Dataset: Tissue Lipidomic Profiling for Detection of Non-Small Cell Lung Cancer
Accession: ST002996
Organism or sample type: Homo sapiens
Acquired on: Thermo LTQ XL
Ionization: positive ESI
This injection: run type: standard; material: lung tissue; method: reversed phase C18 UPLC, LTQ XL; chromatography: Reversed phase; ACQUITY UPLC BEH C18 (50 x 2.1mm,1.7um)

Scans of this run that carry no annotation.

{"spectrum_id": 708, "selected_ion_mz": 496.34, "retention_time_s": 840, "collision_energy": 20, "mz": [53.987,55.068,55.894,60.013,60.984,61.046,80.941,99.921,113.855,120.092,135.971,160.115,169.790,171.157,171.198,174.784,191.855,191.982,243.858,256.957,283.738,285.694,288.280,354.672,359.197,381.171,429.809,454.264], "height": [34,41,37,38,35,35,36,37,37,39,41,34,37,36,36,35,48,38,37,38,100,36,41,40,37,36,50,34]}

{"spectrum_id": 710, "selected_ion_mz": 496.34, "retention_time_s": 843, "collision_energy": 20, "mz": [53.968,54.946,58.954,66.962,68.905,77.901,95.118,114.030,120.905,163.888,178.021,249.240,283.737,351.228,382.148,427.507,476.917], "height": [46,44,39,40,46,41,48,48,44,44,37,43,100,44,44,42,54]}

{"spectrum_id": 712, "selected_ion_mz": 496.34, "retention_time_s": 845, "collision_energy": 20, "mz": [53.975,56.018,63.077,96.929,147.063,160.193,176.010,176.229,178.842,191.787,218.987,277.065,283.737,288.964,299.207,410.750,429.817,433.656,433.674,488.956], "height": [30,29,29,35,31,29,32,34,33,28,33,32,100,37,30,33,42,27,26,32]}

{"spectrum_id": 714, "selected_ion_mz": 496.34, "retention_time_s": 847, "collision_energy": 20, "mz": [52.905,54.059,77.901,79.891,89.047,92.889,125.853,128.991,143.164,189.873,191.982,238.079,283.738,284.033,297.202,300.698,326.394,337.863,351.816,384.816,385.347,412.298,429.809,432.964], "height": [24,26,23,21,22,22,21,22,26,23,21,21,100,24,27,23,22,22,23,23,22,23,36,24]}

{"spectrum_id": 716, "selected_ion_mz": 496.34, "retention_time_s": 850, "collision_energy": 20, "mz": [61.937,82.078,84.865,115.980,124.095,135.015,138.982,177.928,181.863,192.776,256.905,259.326,267.720,275.194,283.738,284.032,348.948,388.777,429.796,467.499], "height": [39,39,41,37,46,39,40,44,41,41,47,40,48,45,100,47,41,41,60,42]}

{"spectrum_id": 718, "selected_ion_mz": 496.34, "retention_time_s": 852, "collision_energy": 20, "mz": [50.997,53.047,60.028,64.069,70.935,70.964,74.103,76.960,76.967,80.913,86.041,89.004,95.856,123.921,127.942,145.168,165.984,202.797,217.900,222.911,283.738,304.370,321.910,365.849,429.787,440.222,442.432,484.146], "height": [25,24,27,31,34,27,24,24,27,29,31,27,26,25,36,31,27,30,30,27,100,27,28,26,44,26,26,32]}

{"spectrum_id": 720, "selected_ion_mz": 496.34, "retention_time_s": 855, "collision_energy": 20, "mz": [65.991,74.948,75.978,84.918,92.104,97.853,110.947,111.997,117.956,119.148,131.098,138.823,146.122,168.180,168.207,217.888,253.133,256.775,258.320,276.189,281.021,283.738,325.091,338.327,345.915,415.097,426.658,481.481], "height": [50,45,52,47,44,44,49,44,46,42,41,41,42,42,45,52,42,42,42,50,45,100,42,45,44,43,43,44]}

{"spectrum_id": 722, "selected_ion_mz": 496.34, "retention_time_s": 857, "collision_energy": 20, "mz": [54.019,81.973,111.098,131.886,142.932,143.969,153.865,241.759,248.839,279.032,283.737,321.039,368.297,370.763,394.781,420.844,430.350,456.061], "height": [35,58,41,49,47,45,40,42,51,46,100,67,47,44,44,41,50,43]}

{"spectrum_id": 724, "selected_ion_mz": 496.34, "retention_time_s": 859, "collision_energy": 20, "mz": [52.047,53.013,53.931,58.040,64.006,66.939,68.941,126.101,138.991,147.146,209.212,243.890,274.869,282.024,283.737,287.832,307.795,324.389,376.980,429.803,445.748,448.438], "height": [38,47,48,44,45,55,46,41,38,43,50,60,46,49,100,52,45,52,61,52,53,52]}

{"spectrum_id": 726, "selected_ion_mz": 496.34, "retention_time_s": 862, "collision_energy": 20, "mz": [78.050,79.101,79.102,88.969,93.006,94.927,106.940,114.965,129.857,235.865,239.783,283.737,310.159,317.860,384.331,429.803,458.204], "height": [29,27,26,31,26,33,30,27,31,33,31,100,27,27,31,42,27]}

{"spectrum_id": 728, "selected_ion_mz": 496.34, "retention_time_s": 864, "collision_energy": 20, "mz": [53.988,54.952,71.927,92.081,97.908,103.139,103.981,106.982,123.158,125.871,127.171,128.875,141.901,149.908,194.998,221.971,247.935,279.829,280.854,282.250,283.739,334.771,483.826,484.556], "height": [44,58,49,45,51,48,43,55,47,49,51,50,52,43,47,47,42,55,56,47,100,48,46,60]}

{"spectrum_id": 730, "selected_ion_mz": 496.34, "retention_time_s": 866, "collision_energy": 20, "mz": [51.918,52.056,53.983,58.941,101.853,103.078,133.938,145.820,154.040,158.870,189.135,203.825,277.876,283.736,283.908,288.311,406.317,429.796,457.539,480.701], "height": [44,48,51,41,51,46,62,49,50,53,51,50,50,100,59,45,50,61,43,59]}

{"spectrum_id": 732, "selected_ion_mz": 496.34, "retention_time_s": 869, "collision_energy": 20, "mz": [53.979,70.935,84.068,84.958,113.050,145.888,158.885,164.955,178.799,179.145,224.112,249.197,254.888,283.736,294.260,308.777,323.883,375.991,484.069], "height": [29,33,24,28,26,26,30,27,32,31,30,24,27,100,31,33,27,28,28]}

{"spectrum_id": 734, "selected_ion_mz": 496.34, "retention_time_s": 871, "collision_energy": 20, "mz": [58.912,75.946,99.076,102.970,105.136,108.143,109.021,113.948,150.105,174.847,191.083,237.224,260.233,283.737,285.706,442.520,458.866,483.667], "height": [52,52,50,62,61,59,62,54,56,48,55,47,57,100,52,51,54,53]}

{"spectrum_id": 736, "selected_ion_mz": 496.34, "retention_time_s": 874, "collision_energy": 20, "mz": [54.022,64.074,83.925,87.973,94.039,97.887,98.060,121.928,122.043,129.861,156.185,166.993,170.177,191.019,198.887,202.028,282.833,283.737,285.742,347.767,408.735,421.740,429.804,431.450], "height": [31,31,31,26,34,44,35,31,29,34,32,32,28,38,27,31,38,100,31,33,36,30,42,30]}

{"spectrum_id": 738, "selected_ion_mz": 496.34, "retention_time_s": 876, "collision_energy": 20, "mz": [59.976,66.922,68.949,73.088,78.874,91.927,104.912,129.037,148.184,226.737,236.967,269.270,283.736,284.304,286.853,312.732,338.326,343.806,371.993,416.822,422.815,429.808,452.226,460.712], "height": [27,26,31,27,32,35,31,28,31,25,27,24,100,31,30,31,36,31,29,29,32,40,27,30]}

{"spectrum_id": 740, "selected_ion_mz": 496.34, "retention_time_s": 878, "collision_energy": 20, "mz": [64.900,70.033,72.979,79.882,81.067,139.893,148.190,171.189,183.207,193.112,249.069,251.021,270.240,283.737,331.758,429.797,442.816,467.857,482.039,488.317], "height": [32,26,26,25,25,23,25,25,27,30,28,27,24,100,27,34,30,24,31,26]}

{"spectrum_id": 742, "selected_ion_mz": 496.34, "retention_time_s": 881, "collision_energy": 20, "mz": [51.989,85.915,88.036,128.135,177.057,189.237,256.855,261.071,270.165,283.737,286.037,302.901,337.392,339.378,457.849,486.259], "height": [25,24,24,27,25,29,26,22,24,100,22,24,24,27,26,25]}

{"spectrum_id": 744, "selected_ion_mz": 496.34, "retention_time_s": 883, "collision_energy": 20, "mz": [50.950,54.048,69.978,73.923,81.921,82.944,88.993,109.871,121.153,178.850,202.251,226.185,256.928,283.737,283.928,307.082,318.268,368.123,373.871,390.103,398.036,489.106], "height": [27,25,23,25,27,25,27,29,32,27,26,30,27,100,28,26,27,28,27,30,28,32]}

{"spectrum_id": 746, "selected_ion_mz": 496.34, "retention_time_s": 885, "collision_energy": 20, "mz": [54.000,58.944,64.036,71.902,91.015,99.106,116.103,128.839,158.132,159.167,182.142,219.165,221.777,236.097,283.738,307.257,376.143,389.165,407.718,410.423,411.113,429.788], "height": [27,37,28,28,31,31,28,36,30,29,31,33,31,37,100,33,32,31,31,34,30,40]}

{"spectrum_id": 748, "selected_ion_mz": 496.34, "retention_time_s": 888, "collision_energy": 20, "mz": [57.020,61.059,116.867,127.888,154.961,174.840,204.186,226.165,231.770,278.270,280.997,283.737,334.143,429.790,468.730,471.017,485.583], "height": [36,38,43,42,47,36,40,42,48,44,37,100,45,51,37,36,44]}

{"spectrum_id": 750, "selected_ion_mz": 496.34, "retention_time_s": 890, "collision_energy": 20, "mz": [56.047,64.093,65.982,68.016,68.943,70.934,72.931,75.037,82.091,110.969,128.033,134.922,136.826,148.052,189.182,200.872,203.931,234.999,283.737,295.748,298.290,327.995,357.979,358.062,378.230,396.924,429.798,467.206], "height": [29,27,27,24,26,44,25,24,24,25,33,30,26,27,30,26,25,29,100,24,29,27,24,27,26,28,36,26]}

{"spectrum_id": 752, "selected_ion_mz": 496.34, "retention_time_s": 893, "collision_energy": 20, "mz": [53.994,69.880,70.935,70.991,86.963,119.934,153.849,157.964,200.167,205.913,226.772,260.076,265.798,266.883,283.737,369.446,398.196,429.789], "height": [28,29,45,24,26,29,27,31,27,33,31,30,30,30,100,28,27,35]}

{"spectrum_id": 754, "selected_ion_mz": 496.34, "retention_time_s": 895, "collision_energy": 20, "mz": [51.945,53.984,54.029,59.995,70.056,92.068,103.869,124.062,150.062,165.898,192.086,208.216,254.724,256.171,283.737,288.111,291.799,313.993,315.764,377.231,379.021,415.379,419.809,429.783,438.138,468.425,474.780,474.795], "height": [42,53,42,41,47,47,57,45,54,49,55,57,46,51,100,47,51,58,42,54,50,49,46,57,50,53,46,44]}

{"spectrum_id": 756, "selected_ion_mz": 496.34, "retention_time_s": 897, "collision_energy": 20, "mz": [51.023,55.049,56.989,61.989,66.958,91.865,112.938,132.024,134.820,135.136,141.871,256.906,283.737,290.185,322.773,345.863,374.736,404.475,429.784,448.016], "height": [29,31,30,30,34,50,34,31,33,39,36,35,100,35,41,33,33,35,45,37]}

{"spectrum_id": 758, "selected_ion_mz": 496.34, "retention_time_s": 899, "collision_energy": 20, "mz": [56.919,116.078,128.957,135.162,169.837,229.752,241.036,262.867,266.140,283.738,285.093,298.923,317.093,317.317,327.772,342.988,361.696,386.028,429.786,473.158,486.875], "height": [77,75,75,73,73,71,68,79,83,100,70,64,69,71,66,71,64,70,100,75,82]}

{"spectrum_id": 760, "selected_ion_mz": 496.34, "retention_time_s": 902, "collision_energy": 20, "mz": [57.901,61.986,74.929,96.911,105.045,118.941,121.112,251.204,262.184,275.310,283.736,303.833,307.895,319.278,336.220,341.979,349.687,365.013,389.370,429.780,461.351,493.447], "height": [48,56,53,53,54,53,56,50,57,52,100,62,57,53,49,56,49,56,58,77,56,57]}

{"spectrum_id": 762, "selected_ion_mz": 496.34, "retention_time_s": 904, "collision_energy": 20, "mz": [66.912,74.025,89.083,110.977,117.038,136.003,154.885,184.219,214.231,280.087,283.737,294.136,333.880,370.675,469.472,471.024], "height": [41,37,41,41,46,45,50,42,44,39,100,41,43,42,41,37]}

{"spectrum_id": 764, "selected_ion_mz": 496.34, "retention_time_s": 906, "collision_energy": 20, "mz": [53.990,69.057,75.103,78.874,90.990,98.877,102.140,114.930,133.079,206.941,266.243,279.157,283.737,287.077,380.016,380.915,383.143,383.342,463.695], "height": [37,43,41,37,39,39,38,41,42,52,42,47,100,46,44,41,50,41,40]}

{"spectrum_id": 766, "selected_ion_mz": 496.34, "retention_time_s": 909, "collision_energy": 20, "mz": [54.003,54.970,68.972,95.945,113.847,115.063,130.124,206.983,251.005,282.025,283.737,289.215,377.461,392.195,414.427,429.778,459.117,461.551], "height": [33,35,34,36,35,37,38,37,39,36,100,35,49,38,36,74,38,34]}
